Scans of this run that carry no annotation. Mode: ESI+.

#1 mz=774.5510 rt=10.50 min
766.3604 | 9
758.8774 | 8
758.5464 | 8
734.3259 | 8
712.6021 | 11
704.1926 | 8
693.0015 | 7
630.4196 | 9
626.4033 | 7
549.2840 | 12
538.2641 | 8
527.7934 | 7
517.3086 | 10
515.3224 | 9
503.1882 | 7
491.3123 | 9
464.2951 | 8
426.3172 | 16
333.2231 | 8
328.1460 | 9
283.1894 | 7
275.1830 | 12
255.2415 | 22
235.1413 | 7
231.0940 | 7
218.1513 | 9
217.2088 | 9
217.1436 | 48
177.1107 | 9
159.1044 | 39
155.0652 | 7
147.1046 | 8
102.0611 | 7
101.0960 | 7
101.0650 | 62
101.0572 | 100

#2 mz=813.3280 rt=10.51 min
813.3306 | 100
810.3467 | 1
770.2437 | 1
762.6636 | 1
761.8069 | 1
760.2127 | 1
743.3307 | 1
728.2788 | 1
727.7938 | 1
727.2975 | 1
719.2911 | 1
718.2986 | 1
711.9654 | 1
683.2430 | 1
678.2652 | 1
677.7704 | 1
675.7822 | 1
625.3225 | 1
605.2164 | 1
580.8419 | 1
564.3311 | 1
540.2192 | 1
534.2740 | 1
531.2535 | 1
484.1488 | 1
471.1883 | 1
462.7915 | 1
436.1638 | 1
423.3455 | 1
367.1361 | 1
316.8006 | 1
297.1150 | 1
209.0788 | 1
147.0871 | 1
117.9661 | 1

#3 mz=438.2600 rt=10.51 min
438.2568 | 100
421.2851 | 43
402.3780 | 87
399.0386 | 52
393.0815 | 43
379.3005 | 72
374.2704 | 46
367.2132 | 52
346.1332 | 57
333.8863 | 48
325.1185 | 48
310.8470 | 46
310.1065 | 78
285.1950 | 52
279.1862 | 59
279.1422 | 43
273.1894 | 57
267.1118 | 52
261.1338 | 76
239.1550 | 46
230.0386 | 54
227.0785 | 83
215.0311 | 43
209.0926 | 43
204.9805 | 59
200.0983 | 43
195.0659 | 74
193.1939 | 65
187.0848 | 43
175.9537 | 52
175.0097 | 59
174.1336 | 50
151.1004 | 54
95.0862 | 50
85.0991 | 98

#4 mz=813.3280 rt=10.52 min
813.3320 | 100
811.3655 | 1
802.9454 | 1
798.5376 | 1
793.2001 | 2
771.3260 | 1
770.8289 | 3
770.4835 | 1
770.2934 | 1
767.4790 | 1
761.2968 | 1
719.7883 | 1
718.7859 | 1
718.2927 | 1
684.7709 | 1
675.2811 | 1
571.0264 | 1
549.7209 | 1
423.4110 | 1
381.1393 | 1
281.0942 | 1

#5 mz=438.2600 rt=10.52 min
420.4286 | 90
410.2651 | 65
383.2001 | 58
369.2166 | 68
367.2502 | 53
364.1750 | 53
359.2976 | 78
356.2075 | 75
354.0351 | 53
333.2831 | 73
321.1784 | 73
315.1355 | 60
305.1502 | 60
302.9578 | 50
299.0854 | 53
297.3248 | 50
297.2452 | 65
297.1589 | 68
279.0935 | 73
242.0349 | 60
240.1059 | 73
239.1524 | 60
221.1332 | 88
221.0746 | 63
179.0768 | 68
173.1390 | 85
167.1439 | 60
157.0361 | 50
151.1125 | 55
137.1366 | 63
133.0867 | 50
131.0842 | 50
101.0974 | 63
89.0667 | 60
89.0610 | 100
85.1024 | 70

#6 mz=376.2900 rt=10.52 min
361.2419 | 28
344.1232 | 17
340.2654 | 17
337.1800 | 31
336.1540 | 17
335.2032 | 17
335.1770 | 20
330.3152 | 17
317.1679 | 23
316.2414 | 17
296.1686 | 17
295.1625 | 24
291.1177 | 17
289.2388 | 22
271.1945 | 17
265.0911 | 18
259.2109 | 27
232.0940 | 17
227.8104 | 17
226.1213 | 21
225.1604 | 17
196.0940 | 19
194.1669 | 18
185.1087 | 18
149.1086 | 18
136.1126 | 18
133.1076 | 19
125.1057 | 18
124.1102 | 17
100.1162 | 21
100.0449 | 100
95.0896 | 39
83.0861 | 17

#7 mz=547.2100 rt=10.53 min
530.4314 | 33
529.4373 | 69
529.3566 | 34
529.2295 | 47
521.8386 | 33
507.3152 | 45
507.2534 | 55
503.2412 | 71
488.2036 | 40
487.8246 | 64
467.2641 | 33
466.2437 | 48
466.1812 | 34
463.3167 | 64
458.3666 | 34
451.2295 | 43
430.1975 | 34
397.1844 | 34
381.1159 | 43
363.0988 | 34
360.2148 | 33
332.6914 | 43
319.1643 | 34
313.1584 | 100
289.9100 | 33
266.1708 | 33
151.0826 | 34
138.0520 | 34
131.8943 | 41
129.0227 | 36
119.9315 | 45
119.0612 | 34

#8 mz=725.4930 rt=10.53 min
725.4955 | 100
713.2734 | 5
703.8184 | 18
703.6995 | 5
690.3138 | 6
685.2891 | 6
682.4467 | 5
680.3093 | 5
679.4346 | 5
666.3906 | 6
666.0398 | 6
627.4041 | 19
627.3670 | 8
626.4031 | 77
606.9215 | 5
583.1947 | 5
558.6326 | 7
538.2496 | 6
532.2860 | 7
513.3205 | 10
510.6008 | 13
459.2114 | 5
435.3268 | 8
406.0734 | 5
382.2642 | 7
357.2078 | 5
354.2411 | 10
331.2358 | 8
320.1869 | 7
214.1575 | 7
214.1464 | 20
196.1405 | 6
196.1338 | 15
162.0606 | 5
123.0809 | 11
86.1013 | 5

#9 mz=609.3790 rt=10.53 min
609.3706 | 100
592.3678 | 11
586.3646 | 7
569.2331 | 8
568.3347 | 9
563.3598 | 9
556.4428 | 7
553.0807 | 13
548.2303 | 18
532.1409 | 11
528.1038 | 22
525.3023 | 9
525.2784 | 11
523.2881 | 9
466.8175 | 7
455.9045 | 12
451.2621 | 10
440.7093 | 7
415.1404 | 7
408.3127 | 8
384.2249 | 9
361.2457 | 7
351.1518 | 9
336.1743 | 10
328.1935 | 9
323.1506 | 7
308.9959 | 11
295.0789 | 10
294.1953 | 7
281.2107 | 10
277.2264 | 14
252.1021 | 8
223.0670 | 9
135.1023 | 13
117.0897 | 7
112.0559 | 9

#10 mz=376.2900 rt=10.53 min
359.3165 | 30
359.1316 | 30
358.2308 | 39
348.3322 | 33
336.3265 | 27
335.2206 | 42
335.1787 | 99
320.2649 | 31
294.8076 | 31
289.1689 | 40
289.0815 | 28
275.1879 | 58
248.1940 | 27
241.0807 | 63
221.0993 | 30
215.0891 | 36
213.1182 | 28
209.0587 | 27
192.9977 | 31
156.8918 | 34
133.0867 | 30
119.0917 | 33
119.0856 | 50
94.0707 | 37
89.0649 | 100

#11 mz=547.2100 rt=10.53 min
530.4022 | 13
529.3779 | 17
529.3417 | 17
517.2422 | 25
511.2794 | 17
507.2604 | 23
506.3328 | 19
506.3057 | 15
492.2625 | 15
488.2786 | 14
487.7031 | 15
485.1231 | 13
461.7461 | 20
461.2746 | 14
455.3602 | 17
451.2553 | 15
416.1130 | 18
412.2953 | 100
401.1612 | 14
394.1876 | 14
362.2205 | 15
346.8949 | 15
323.2057 | 16
312.1189 | 14
281.1376 | 21
277.2166 | 21
248.1688 | 13
212.1210 | 15
165.0498 | 17
164.9881 | 13
153.0969 | 24

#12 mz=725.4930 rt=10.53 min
725.4989 | 100
707.3506 | 8
691.3867 | 14
690.4587 | 4
681.3569 | 6
666.9211 | 4
643.9139 | 4
638.6794 | 4
638.2482 | 5
627.4062 | 28
626.4236 | 12
626.3962 | 40
585.4767 | 23
523.7997 | 6
513.3367 | 6
512.7103 | 9
481.2850 | 5
467.1241 | 4
393.9223 | 4
385.2868 | 4
357.8303 | 4
315.2015 | 9
314.2000 | 4
285.1525 | 5
282.2096 | 5
282.1654 | 6
214.1424 | 16
214.1245 | 5
196.1350 | 16
97.0991 | 7
86.0936 | 4

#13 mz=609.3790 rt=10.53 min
591.3304 | 47
587.6487 | 38
580.3636 | 45
569.3412 | 34
564.5047 | 41
550.4796 | 39
517.6971 | 39
504.2575 | 39
488.8235 | 44
476.0833 | 47
468.3820 | 87
448.1700 | 83
438.2770 | 47
397.3547 | 92
391.1261 | 59
375.6887 | 36
346.1581 | 42
329.1919 | 33
321.9352 | 80
299.2554 | 48
277.0719 | 66
268.2725 | 39
261.1530 | 58
254.0860 | 34
243.9393 | 48
243.1152 | 38
231.0280 | 34
168.1479 | 100
142.1192 | 39
113.0605 | 41

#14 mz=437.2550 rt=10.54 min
397.2390 | 42
397.0960 | 40
396.2612 | 88
387.2424 | 62
375.2950 | 40
355.1721 | 38
355.1513 | 48
350.9066 | 67
328.1460 | 98
292.1761 | 48
291.0726 | 56
286.2131 | 96
278.0986 | 38
275.2009 | 100
274.2549 | 50
269.1506 | 38
267.2941 | 38
255.0889 | 62
239.1484 | 83
239.0885 | 52
233.1379 | 38
229.0401 | 40
213.0308 | 58
212.1128 | 37
200.2018 | 52
192.0471 | 38
182.0071 | 42
168.0793 | 46
167.1725 | 40
158.9928 | 38
149.1276 | 48
148.0769 | 40
145.1085 | 56
139.0455 | 46
133.0846 | 85
89.0626 | 62

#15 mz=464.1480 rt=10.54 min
420.5055 | 7
398.1961 | 5
386.3513 | 7
348.9989 | 5
331.1546 | 5
298.1923 | 49
297.2009 | 17
297.1903 | 43
291.2032 | 6
283.1829 | 4
283.1693 | 6
279.1792 | 4
268.2781 | 5
268.1844 | 5
267.1899 | 5
267.1789 | 9
267.1673 | 4
264.1584 | 6
245.2222 | 5
241.1192 | 7
235.1809 | 4
228.1066 | 9
227.1114 | 41
227.0998 | 28
217.1271 | 6
216.1167 | 100
215.0720 | 9
214.9651 | 5
214.0957 | 7
211.0949 | 6
196.0849 | 4
181.9819 | 4
152.1051 | 4
145.0159 | 4
121.1091 | 4
71.0899 | 5

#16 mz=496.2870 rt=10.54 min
479.3180 | 34
456.3043 | 42
455.3103 | 62
455.2967 | 31
455.2500 | 31
447.3989 | 100
443.8083 | 34
438.7906 | 36
437.3394 | 31
429.2627 | 91
418.7069 | 81
415.3847 | 70
415.1802 | 34
409.0932 | 33
396.2971 | 34
363.2698 | 42
336.0764 | 39
331.2889 | 33
323.2098 | 44
322.3431 | 70
307.0250 | 31
301.2720 | 31
297.1754 | 33
273.1238 | 39
243.2074 | 84
240.2780 | 44
240.2591 | 31
237.2232 | 36
237.0381 | 31
234.1903 | 36
221.0359 | 33
219.0208 | 36
214.1284 | 39
169.1261 | 36

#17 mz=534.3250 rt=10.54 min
514.6623 | 56
493.2971 | 100
489.3157 | 49
477.3220 | 71
452.8411 | 32
452.3012 | 37
437.2563 | 37
435.1395 | 34
431.9785 | 38
393.6853 | 40
391.9786 | 50
381.1065 | 43
365.1541 | 38
363.2148 | 41
337.2127 | 31
336.1803 | 31
330.2823 | 59
295.1567 | 40
279.9633 | 76
247.1401 | 44
239.1862 | 81
229.1170 | 35
211.1559 | 35
203.1445 | 37
141.0539 | 60
139.1088 | 34

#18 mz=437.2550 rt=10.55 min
407.1743 | 74
396.2446 | 51
396.1865 | 93
395.2193 | 47
392.2023 | 63
379.0313 | 67
366.1794 | 53
363.2222 | 63
355.1100 | 56
352.1743 | 49
347.2361 | 49
343.2034 | 63
324.1382 | 63
319.1963 | 47
316.1201 | 47
311.1516 | 72
299.0729 | 81
283.1963 | 56
279.1406 | 60
239.1083 | 51
235.1807 | 53
234.1458 | 47
227.1106 | 47
225.0872 | 47
224.8913 | 63
219.1741 | 49
215.0564 | 58
189.0525 | 84
177.1100 | 47
175.1182 | 58
172.1309 | 60
171.1115 | 47
163.1104 | 56
155.1074 | 74
152.9961 | 98
89.0568 | 100

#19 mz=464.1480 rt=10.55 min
419.3803 | 6
382.2170 | 9
342.3141 | 6
330.1699 | 12
310.1959 | 9
304.2386 | 7
298.2058 | 11
298.1894 | 38
297.1850 | 100
288.0349 | 10
284.1694 | 12
283.1828 | 13
283.1671 | 33
280.1714 | 10
279.1748 | 7
267.1736 | 26
266.2860 | 6
253.1613 | 8
241.1194 | 13
229.1237 | 8
228.1118 | 20
227.1191 | 14
227.1033 | 54
217.1199 | 14
216.1333 | 9
216.1215 | 61
216.1105 | 69
213.0949 | 7
201.0875 | 5
197.0978 | 18
189.0989 | 11
161.1427 | 11
147.0854 | 5
125.0979 | 7
84.0903 | 5
83.0842 | 7

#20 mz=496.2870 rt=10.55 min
494.2795 | 31
479.2750 | 29
478.2992 | 25
467.8157 | 24
467.7892 | 22
459.3154 | 24
457.3048 | 24
456.3155 | 33
456.2081 | 91
455.2397 | 44
438.2188 | 26
423.2880 | 27
420.1524 | 24
402.1683 | 25
399.3812 | 36
398.3200 | 22
389.1590 | 62
387.1561 | 35
366.2068 | 22
352.9477 | 22
330.2713 | 25
330.2576 | 29
323.2492 | 23
319.1848 | 100
315.2431 | 29
305.0915 | 25
279.1554 | 22
233.2256 | 27
218.0840 | 33
167.0985 | 24
132.0969 | 25
123.0753 | 22
118.0528 | 23
95.0732 | 26

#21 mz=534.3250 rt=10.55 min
498.3276 | 45
495.2133 | 55
494.3555 | 43
494.1828 | 86
493.2537 | 94
489.3179 | 88
461.2391 | 43
453.1474 | 49
444.3777 | 59
419.3063 | 53
401.3077 | 67
378.1016 | 57
374.2898 | 59
365.2482 | 45
363.1884 | 53
327.0689 | 55
318.1638 | 47
316.2349 | 55
303.2180 | 43
303.1163 | 78
295.1792 | 51
293.1542 | 41
281.1868 | 49
266.3362 | 43
253.1208 | 92
237.1503 | 100
193.1190 | 41
179.0731 | 61
175.1125 | 41
164.9280 | 51
151.1081 | 41
112.1161 | 47
83.0892 | 41

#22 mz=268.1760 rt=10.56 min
266.1931 | 6
239.1059 | 6
213.1565 | 7
211.1321 | 7
210.1396 | 6
210.1302 | 10
199.1190 | 15
198.1281 | 16
197.1142 | 11
196.1243 | 8
196.1101 | 55
184.1130 | 6
183.1018 | 23
182.1144 | 15
182.1016 | 100
182.0912 | 45
181.0957 | 11
181.0868 | 13
180.0844 | 16
170.1063 | 5
170.0952 | 19
169.0844 | 7
168.0773 | 11
157.0888 | 13
156.0866 | 7
154.0712 | 12
131.0797 | 5
130.0681 | 8
130.0632 | 12
129.0701 | 9
128.0588 | 5
118.0708 | 10
107.0764 | 8
106.0700 | 6
100.1157 | 10
93.0557 | 5

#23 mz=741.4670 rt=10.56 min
741.4773 | 100
726.1602 | 1
721.7385 | 1
720.2444 | 1
707.1692 | 1
698.2708 | 1
695.4387 | 1
694.3747 | 1
689.9473 | 2
689.7569 | 1
673.1081 | 1
656.7646 | 1
656.3577 | 1
655.7778 | 3
655.3960 | 1
655.2763 | 1
655.0498 | 1
651.8535 | 1
649.9319 | 1
649.2721 | 1
637.3981 | 1
597.3477 | 1
557.4095 | 1
548.5899 | 2
538.2583 | 1
519.4224 | 1
485.9346 | 2
478.7790 | 1
444.2087 | 1
441.2572 | 1
388.1134 | 1
281.1035 | 1
259.1168 | 2
210.1466 | 1
175.1239 | 1
135.1170 | 1

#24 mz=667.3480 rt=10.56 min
655.8616 | 43
650.1827 | 40
649.3298 | 50
640.3264 | 38
631.3809 | 43
631.3382 | 40
627.3539 | 72
626.3436 | 42
625.9587 | 37
622.4086 | 63
621.4246 | 40
605.3727 | 38
586.7565 | 47
581.0010 | 67
574.5943 | 50
570.3533 | 40
566.3951 | 43
559.8662 | 67
553.3339 | 100
527.3264 | 58
526.2668 | 90
497.3220 | 42
409.7799 | 47
407.7245 | 38
386.2144 | 40
384.2406 | 40
379.0828 | 85
378.2674 | 55
370.1959 | 55
305.1045 | 45
270.0460 | 40
269.1533 | 62
246.1080 | 92
211.1170 | 42
127.1511 | 42
121.0548 | 40

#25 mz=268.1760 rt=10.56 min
254.1696 | 9
240.1712 | 5
225.1435 | 5
198.1322 | 8
198.1016 | 7
197.1187 | 8
196.1124 | 25
189.0404 | 4
184.1147 | 8
183.1026 | 25
182.0981 | 100
180.0844 | 15
173.1090 | 4
169.1278 | 5
169.0911 | 11
168.0844 | 21
168.0748 | 7
165.0726 | 6
161.0795 | 8
155.0869 | 6
153.0737 | 5
144.0791 | 11
143.0781 | 12
131.0800 | 8
131.0759 | 4
130.0621 | 6
125.0233 | 7
119.0734 | 5
118.0710 | 7
117.0718 | 5
116.0652 | 7
107.0772 | 9
106.0658 | 6
98.9889 | 8
81.0751 | 6
67.0602 | 10

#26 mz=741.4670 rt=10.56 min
739.7006 | 29
737.0485 | 21
731.4030 | 21
730.7280 | 84
723.4297 | 60
714.4582 | 21
714.4322 | 27
701.1959 | 26
697.4579 | 42
689.2499 | 31
681.4494 | 43
668.2954 | 26
665.9026 | 28
660.8456 | 23
656.2641 | 100
655.2645 | 24
645.3453 | 30
581.3392 | 21
564.9052 | 27
542.2618 | 26
519.3348 | 33
485.1885 | 22
477.3809 | 23
468.1686 | 24
456.2382 | 22
454.1030 | 27
402.1303 | 27
399.2856 | 28
396.1776 | 31
389.1751 | 23
385.1639 | 21
323.1946 | 30
313.1281 | 23
227.2013 | 46
211.1195 | 21
173.1307 | 21

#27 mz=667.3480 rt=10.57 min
649.3268 | 37
632.3505 | 25
627.3978 | 57
627.2302 | 41
613.2969 | 33
604.3613 | 33
576.4398 | 30
523.2507 | 52
514.2810 | 29
505.3980 | 43
504.1784 | 25
473.9915 | 25
447.2256 | 30
426.9582 | 29
412.6764 | 35
389.1914 | 36
385.1781 | 46
369.1902 | 38
369.1786 | 29
364.9628 | 33
362.1758 | 27
355.1802 | 29
354.2067 | 30
332.2868 | 100
325.2724 | 36
318.0998 | 25
311.2945 | 25
283.1808 | 27
276.1069 | 35
237.1167 | 27
227.1452 | 41
211.1138 | 57
205.1265 | 30
195.0914 | 27
133.0898 | 37
123.1264 | 37

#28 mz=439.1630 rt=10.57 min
399.2148 | 2
399.1569 | 2
398.1455 | 3
395.2546 | 2
371.1393 | 3
370.1366 | 12
370.1221 | 4
358.1361 | 15
357.1382 | 100
355.1183 | 23
352.1757 | 2
337.1362 | 7
337.0727 | 6
336.1195 | 3
333.1043 | 2
329.1068 | 26
327.1015 | 3
313.1516 | 2
313.0842 | 3
312.1333 | 4
311.1357 | 4
311.1262 | 3
311.0627 | 8
309.0437 | 7
306.0930 | 4
297.1135 | 6
297.1034 | 2
295.1025 | 4
293.0854 | 5
270.0838 | 3
269.0841 | 2
215.0237 | 2

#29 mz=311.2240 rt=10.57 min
293.1495 | 27
289.6844 | 31
276.1382 | 38
274.1890 | 33
262.2581 | 31
261.0148 | 26
245.1247 | 40
241.1159 | 26
235.8267 | 37
230.1949 | 40
229.1376 | 28
225.1307 | 35
225.0910 | 33
211.1108 | 31
209.0961 | 26
207.8950 | 28
199.1014 | 27
198.1262 | 36
196.1093 | 31
185.1490 | 60
185.0623 | 49
184.0741 | 24
179.0830 | 60
175.0746 | 27
174.0649 | 26
171.0432 | 26
161.0642 | 31
156.0935 | 47
149.1361 | 46
145.0160 | 100
143.0882 | 28
131.0880 | 26
130.0667 | 28
115.0641 | 26
108.9620 | 36
68.0588 | 36

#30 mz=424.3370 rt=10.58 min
402.1409 | 6
385.1864 | 100
385.1674 | 25
383.2593 | 7
383.1512 | 6
379.3884 | 19
371.2144 | 6
369.1447 | 6
347.2951 | 13
343.1175 | 6
342.2111 | 7
327.1504 | 6
323.2045 | 7
295.0809 | 7
291.1611 | 6
259.1530 | 6
253.1725 | 6
252.1581 | 8
245.1530 | 5
238.1380 | 6
213.0276 | 5
209.0950 | 6
190.0774 | 7
189.1293 | 6
184.8837 | 5
181.0003 | 5
157.0403 | 9
153.0457 | 7
152.1007 | 7
145.0993 | 6
135.1028 | 12
133.0814 | 11
111.0401 | 15
97.0661 | 6
71.0814 | 6
57.0360 | 6

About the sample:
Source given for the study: cover crops
Preparation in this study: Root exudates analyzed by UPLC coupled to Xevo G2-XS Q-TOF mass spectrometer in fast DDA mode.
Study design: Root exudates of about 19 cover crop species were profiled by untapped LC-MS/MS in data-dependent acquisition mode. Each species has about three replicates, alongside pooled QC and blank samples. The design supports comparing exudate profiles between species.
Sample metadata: material: root exudate
Dataset: CoverCrop RootExudates LCMS/MS DDA
MassIVE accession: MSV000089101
